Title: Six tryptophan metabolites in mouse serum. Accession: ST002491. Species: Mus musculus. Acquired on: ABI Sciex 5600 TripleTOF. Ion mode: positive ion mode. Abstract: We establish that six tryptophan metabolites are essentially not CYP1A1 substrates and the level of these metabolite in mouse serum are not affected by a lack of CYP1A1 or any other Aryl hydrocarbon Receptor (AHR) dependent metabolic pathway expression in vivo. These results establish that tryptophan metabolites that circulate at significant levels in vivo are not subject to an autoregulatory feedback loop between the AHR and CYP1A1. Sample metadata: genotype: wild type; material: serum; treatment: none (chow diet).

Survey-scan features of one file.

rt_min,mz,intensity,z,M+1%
12.30,521.311,3.3e2,-,-
12.30,440.264,3.1e2,-,-
12.30,233.153,3.0e2,-,-
12.35,485.236,1.5e3,-,-
12.35,506.308,1.2e3,-,-
12.35,307.263,9.5e2,-,-
12.35,504.325,8.3e2,-,-
12.35,525.841,7.8e2,-,-
12.35,457.279,7.5e2,-,-
12.35,857.543,6.3e2,-,-
12.35,442.212,5.5e2,-,-
12.35,521.272,4.3e2,-,-
12.35,348.202,4.2e2,-,-
12.35,503.828,4.2e2,-,-
12.35,548.353,4.1e2,-,-
12.35,333.204,4.0e2,-,-
12.35,901.571,3.9e2,-,-
12.35,447.291,3.9e2,-,-
12.35,367.209,3.7e2,-,-
12.35,481.817,3.7e2,-,-
12.35,308.265,3.6e2,-,-
12.35,440.293,3.2e2,-,-
12.35,477.279,3.1e2,-,-
12.39,580.299,1.1e3,-,-
12.39,550.332,9.5e2,-,-
12.39,345.145,7.1e2,-,-
12.39,528.316,6.2e2,-,-
12.39,485.297,6.0e2,-,-
12.39,251.163,2.5e2,-,-
12.39,236.166,1.5e2,-,-
12.43,558.317,1.8e3,1,39
12.43,347.182,8.1e2,-,-
12.43,476.281,4.3e2,-,-
12.48,415.232,1.5e3,-,-
12.48,431.313,1.2e3,-,-
12.48,409.161,1.1e3,-,-
12.48,395.238,8.4e2,-,-
12.48,387.178,7.5e2,-,-
12.52,492.316,2.3e3,-,-
12.52,447.258,1.9e3,-,-
12.52,517.331,1.2e3,-,-
12.52,484.293,1.2e3,-,-
12.52,603.292,1.1e3,1,33
12.52,432.248,1.0e3,-,-
12.52,377.231,6.3e2,-,-
12.52,369.226,6.1e2,-,-
12.52,463.269,5.6e2,-,-
12.52,553.217,5.2e2,-,-
12.52,321.168,4.9e2,-,-
12.52,779.540,4.6e2,-,-
12.52,490.302,4.2e2,-,-
12.52,281.117,4.0e2,-,-
12.52,393.225,3.5e2,-,-
12.52,329.235,2.6e2,-,-
12.52,69.993,2.1e2,-,-
12.56,415.320,1.7e3,-,-
12.56,281.173,9.0e2,-,-
12.56,520.270,6.7e2,-,-
12.56,473.322,6.4e2,-,-
12.56,293.172,5.7e2,-,-
12.56,349.198,4.5e2,-,-
12.56,622.306,4.4e2,-,-
12.56,277.179,2.6e2,-,-
12.56,706.538,2.5e2,-,-
12.56,211.168,2.5e2,-,-
12.61,299.186,1.5e3,-,-
12.61,511.287,1.0e3,-,-
12.65,535.326,1.1e3,-,-
12.65,557.336,1.0e3,-,-
12.65,513.314,8.6e2,-,-
12.65,579.356,8.4e2,-,-
12.65,601.362,8.2e2,-,-
12.65,580.359,7.3e2,-,-
12.65,502.325,7.2e2,-,-
12.65,532.850,7.1e2,-,-
12.65,598.308,5.7e2,-,-
12.65,621.404,5.4e2,-,-
12.65,488.819,5.4e2,-,-
12.65,337.198,5.4e2,-,-
12.65,576.874,5.1e2,-,-
12.65,554.216,4.7e2,-,-
12.65,283.190,4.5e2,-,-
12.65,734.557,4.3e2,-,-
12.65,844.530,3.9e2,-,-
12.65,361.275,3.5e2,-,-
12.65,769.483,3.2e2,-,-
12.69,455.314,1.6e3,-,-
12.69,389.253,1.0e3,-,-
12.69,643.284,9.3e2,1,44
12.69,645.392,7.2e2,-,-
12.69,213.109,6.3e2,-,-
12.69,598.887,6.2e2,-,-
12.69,604.292,4.4e2,-,-
12.69,473.298,4.2e2,-,-
12.69,409.218,4.1e2,-,-
12.69,504.273,3.7e2,-,-
12.69,437.250,3.7e2,-,-
12.69,295.189,3.4e2,-,-
12.69,98.960,3.0e2,-,-
12.69,631.350,3.0e2,-,-
12.69,415.270,2.8e2,-,-
12.69,209.153,2.6e2,-,-
12.69,60.044,2.6e2,-,-
12.74,335.219,1.8e3,-,-
12.74,451.231,1.3e3,-,-
12.74,271.191,8.3e2,-,-
12.74,221.153,4.2e2,-,-
12.78,223.169,6.4e2,-,-
12.78,235.168,2.8e2,-,-
12.82,241.141,1.8e3,-,-
12.82,615.352,1.8e3,-,-
12.82,323.146,1.4e3,-,-
12.82,447.310,1.3e3,-,-
12.82,495.255,1.1e3,-,-
12.82,487.302,8.4e2,-,-
12.82,655.342,7.8e2,-,-
12.82,305.173,6.5e2,-,-
12.82,350.254,5.8e2,-,-
12.82,337.165,3.6e2,-,-
12.87,587.357,1.1e3,-,-
12.87,549.358,8.6e2,-,-
12.87,505.336,6.7e2,-,-
12.87,725.464,4.7e2,-,-
12.91,681.439,9.4e2,-,-
12.91,498.339,7.1e2,-,-
12.95,267.157,1.7e3,-,-
12.95,281.118,1.2e3,2,31
12.95,469.329,9.7e2,-,-
12.95,621.303,8.5e2,-,-
12.95,555.295,8.4e2,-,-
12.95,557.225,6.7e2,-,-
12.95,731.591,5.8e2,-,-
12.95,309.205,5.7e2,-,-
12.95,558.217,5.3e2,-,-
12.99,426.254,2.2e3,-,-
12.99,490.292,1.9e3,-,-
12.99,534.318,1.6e3,-,-
12.99,295.190,1.5e3,-,-
12.99,999.598,1.2e3,-,-
12.99,417.337,1.1e3,-,-
12.99,538.250,1.0e3,-,-
12.99,479.292,8.2e2,-,-
12.99,265.179,6.8e2,-,-
13.04,519.325,8.5e2,-,-
13.04,816.552,6.4e2,-,-
13.04,417.283,5.7e2,-,-
13.04,282.116,4.0e2,-,-
13.12,588.364,1.7e3,-,-
13.12,167.071,1.2e3,-,-
13.17,528.307,1.4e3,-,-
13.17,702.560,1.0e3,-,-
13.21,695.455,1.7e3,-,-
13.21,739.482,1.5e3,-,-
13.21,342.278,1.4e3,-,-
13.21,423.263,1.3e3,-,-
13.21,582.378,1.1e3,-,-
13.21,479.334,1.1e3,-,-
13.21,356.794,9.8e2,-,-
13.25,489.304,2.1e3,-,-
13.25,536.334,2.1e3,-,-
13.25,432.747,1.9e3,-,-
13.25,564.346,7.5e2,-,-
13.25,83.996,7.1e2,-,-
13.25,570.352,6.3e2,-,-
13.30,607.399,1.5e3,-,-
13.30,385.168,1.2e3,-,-
13.30,495.831,9.2e2,-,-
13.30,583.882,6.4e2,-,-
13.34,822.535,1.6e3,-,-
13.34,422.762,1.5e3,-,-
13.34,502.328,1.2e3,-,-
13.34,473.816,1.1e3,-,-
13.34,771.572,1.0e3,-,-
13.34,337.165,8.5e2,-,-
13.34,307.188,7.6e2,-,-
13.38,841.548,2.3e3,1,54
13.38,454.286,1.7e3,-,-
13.38,929.598,1.6e3,-,-
13.38,621.372,8.9e2,-,-
13.43,797.523,2.1e3,-,-
13.43,570.345,1.6e3,-,-
13.43,707.542,1.6e3,-,-
13.43,293.211,9.5e2,-,-
13.43,681.424,8.9e2,-,-
13.43,509.331,8.8e2,-,-
13.43,446.371,8.2e2,-,-
13.43,795.565,7.7e2,-,-
13.47,593.371,1.8e3,-,-
13.51,854.560,2.3e3,-,-
13.51,480.309,2.0e3,-,-
13.51,538.350,1.8e3,-,-
13.51,612.903,1.8e3,-,-
13.51,356.294,1.7e3,-,-
13.51,591.392,1.7e3,-,-
13.51,835.026,1.7e3,-,-
13.51,934.531,1.6e3,-,-
13.51,531.330,1.5e3,-,-
13.51,676.419,1.5e3,-,-
13.51,124.964,1.2e3,-,-
13.51,610.377,9.3e2,-,-
13.51,386.168,8.9e2,-,-
13.56,731.539,2.3e3,-,-
13.56,524.851,2.2e3,-,-
13.56,786.502,2.0e3,-,-
13.56,865.530,1.5e3,-,-
13.56,524.370,1.4e3,-,-
13.60,663.939,2.2e3,-,-
13.60,568.875,2.2e3,-,-
13.60,279.231,1.9e3,-,-
13.60,527.357,1.9e3,-,-
13.60,708.465,1.8e3,-,-
13.60,633.409,1.7e3,-,-
13.60,423.265,1.6e3,-,-
13.60,385.345,1.6e3,-,-
13.60,472.312,1.5e3,-,-
13.60,503.338,1.5e3,-,-
13.60,459.312,1.3e3,-,-
13.60,319.160,1.0e3,-,-
13.60,505.346,9.6e2,-,-
13.60,561.366,8.8e2,-,-
13.60,790.678,8.2e2,-,-
13.64,943.618,1.8e3,-,-
13.64,620.412,1.6e3,-,-
13.64,700.448,1.3e3,-,-
13.69,952.539,2.1e3,-,-
13.69,846.545,1.6e3,-,-
13.69,891.811,1.5e3,-,-
13.69,577.391,1.5e3,-,-
13.69,808.632,1.2e3,-,-
13.73,802.539,1.8e3,-,-
13.73,400.765,9.8e2,-,-
13.77,279.649,2.1e3,-,-
13.77,291.646,1.6e3,-,-
13.77,623.500,1.4e3,-,-
13.77,737.484,1.1e3,-,-
13.86,934.521,2.0e3,-,-
13.86,525.276,1.7e3,-,-
13.90,585.400,1.8e3,-,-
13.94,618.410,2.0e3,-,-
13.94,846.540,1.9e3,-,-
13.99,596.393,2.2e3,-,-
13.99,468.330,2.2e3,-,-
14.03,640.421,2.1e3,-,-
14.03,821.542,9.9e2,-,-
14.12,680.434,2.3e3,-,-
14.12,787.502,1.8e3,-,-
14.16,823.594,2.3e3,-,-
14.16,541.341,2.3e3,-,-
14.16,352.291,2.1e3,-,-
14.16,650.405,2.0e3,-,-
14.16,502.497,2.0e3,-,-
14.16,795.568,2.0e3,-,-
14.16,586.310,1.9e3,-,-
14.16,704.414,1.9e3,-,-
14.20,794.568,2.0e3,-,-
14.20,614.424,1.8e3,-,-
14.20,712.278,1.4e3,-,-
14.25,622.931,2.3e3,-,-
14.25,740.523,1.9e3,-,-
14.25,257.247,1.7e3,-,-
14.25,669.938,1.2e3,-,-
14.29,628.918,2.3e3,-,-
14.29,631.452,1.7e3,-,-
14.38,570.400,1.7e3,-,-
14.38,556.897,1.2e3,-,-
14.42,538.304,1.8e3,-,-
14.42,808.450,1.5e3,-,-
14.42,695.987,1.3e3,-,-
14.42,927.620,1.3e3,-,-
14.46,559.375,2.2e3,2,74
14.46,786.493,2.1e3,-,-
14.46,592.379,2.0e3,-,-
14.46,566.415,2.0e3,-,-
14.46,687.438,2.0e3,-,-
14.46,380.250,1.8e3,-,-
14.46,729.491,1.3e3,-,-
14.51,654.434,1.7e3,-,-
14.51,676.446,1.5e3,-,-
14.51,526.873,9.6e2,-,-
14.59,542.367,1.2e3,-,-
14.63,397.183,1.0e3,-,-
14.68,632.419,2.3e3,2,40
14.68,610.405,2.2e3,2,108
14.68,523.858,2.1e3,-,-
14.68,630.444,2.1e3,1,64
14.68,759.563,2.0e3,-,-
14.68,855.560,1.9e3,-,-
14.68,758.506,1.9e3,-,-
14.68,511.310,1.7e3,-,-
14.68,760.488,1.6e3,-,-
14.68,621.429,1.5e3,-,-
14.68,768.464,1.5e3,-,-
14.68,662.435,1.5e3,-,-
14.68,654.934,1.1e3,-,-
14.68,537.862,1.0e3,-,-
14.68,500.304,8.7e2,-,-
14.72,663.447,2.1e3,2,91
14.72,641.428,2.0e3,-,-
14.72,352.291,1.8e3,-,-
14.72,773.550,1.8e3,-,-
14.72,807.637,1.5e3,-,-
14.72,515.348,1.5e3,-,-
14.72,431.747,1.4e3,-,-
14.72,449.288,1.3e3,-,-
14.72,576.376,1.2e3,-,-
14.72,607.930,1.2e3,-,-
14.72,665.927,1.1e3,-,-
14.72,840.574,1.0e3,-,-
14.72,777.519,7.2e2,-,-
14.76,786.506,2.0e3,-,-
14.76,284.294,1.8e3,-,-
14.76,727.566,1.7e3,-,-
14.76,620.393,1.3e3,-,-
14.76,758.006,1.2e3,-,-
14.76,401.264,1.2e3,-,-
14.76,502.499,1.2e3,-,-
14.76,501.847,7.9e2,-,-
14.81,599.387,2.2e3,2,61
14.81,596.908,1.9e3,-,-
14.81,713.983,1.4e3,2,108
14.81,638.410,9.3e2,-,-
14.81,184.072,8.5e2,-,-
14.81,711.270,7.5e2,-,-
14.81,493.337,7.5e2,-,-
14.85,694.445,1.8e3,-,-
14.85,705.463,8.3e2,-,-
14.85,809.040,8.2e2,-,-
14.85,831.060,7.4e2,-,-
14.89,577.376,1.6e3,-,-
14.89,692.469,1.4e3,-,-
14.89,588.397,1.3e3,1,54
14.89,574.896,1.2e3,-,-
14.94,566.382,9.5e2,-,-
14.98,623.500,2.3e3,-,-
15.02,669.955,1.8e3,-,-
15.02,865.523,1.3e3,-,-
15.02,552.879,1.1e3,-,-
15.02,683.449,1.1e3,-,-
15.02,661.443,8.8e2,-,-
15.02,600.389,7.9e2,-,-
15.02,751.509,7.6e2,-,-
15.02,577.515,7.3e2,-,-
15.02,962.558,6.9e2,-,-
15.07,856.579,2.2e3,1,66
15.07,902.537,2.1e3,-,-
15.07,650.430,1.8e3,-,-
15.07,823.553,1.7e3,-,-
15.07,662.440,1.6e3,-,-
15.07,868.533,1.6e3,-,-
15.07,661.434,1.5e3,-,-
15.07,834.578,1.5e3,-,-
15.07,686.431,1.4e3,-,-
15.07,888.558,1.3e3,-,-
15.07,672.940,1.0e3,-,-
15.07,740.555,1.0e3,-,-
15.07,659.455,9.9e2,-,-
15.07,623.408,9.1e2,-,-
15.07,384.201,9.0e2,-,-
15.07,910.530,8.9e2,-,-
15.07,787.025,8.8e2,-,-
15.07,900.528,8.8e2,-,-
15.07,706.534,7.9e2,-,-
15.07,797.545,7.0e2,-,-
15.07,762.496,6.6e2,-,-
15.07,705.980,6.1e2,-,-
15.11,678.434,2.0e3,-,-
15.11,664.418,1.9e3,-,-
15.11,618.428,1.9e3,-,-
15.11,378.209,1.7e3,-,-
15.11,227.200,1.7e3,-,-
15.11,870.535,1.7e3,-,-
15.11,785.578,1.6e3,-,-
15.11,547.507,1.5e3,-,-
15.11,788.650,1.5e3,-,-
15.11,575.396,1.5e3,-,-
15.11,906.568,1.4e3,-,-
15.11,820.538,1.4e3,-,-
15.11,695.451,1.3e3,-,-
15.11,337.180,1.3e3,-,-
15.11,743.582,1.3e3,-,-
15.11,199.169,1.2e3,-,-
15.11,821.538,1.2e3,-,-
15.11,767.537,1.2e3,-,-
15.11,213.184,1.1e3,-,-
15.11,827.533,1.1e3,-,-
15.11,778.074,1.0e3,-,-
15.11,847.546,1.0e3,-,-
15.11,545.346,9.9e2,-,-
15.11,826.592,9.6e2,-,-
15.11,789.519,8.9e2,-,-
15.11,748.527,8.1e2,-,-
15.11,892.589,7.8e2,-,-
15.11,897.609,7.8e2,-,-
15.11,718.587,7.1e2,-,-
15.11,68.011,5.6e2,-,-
15.15,814.549,2.1e3,-,-
15.15,896.546,1.8e3,-,-
15.15,844.532,1.7e3,-,-
15.15,800.524,1.7e3,-,-
15.15,704.453,1.7e3,-,-
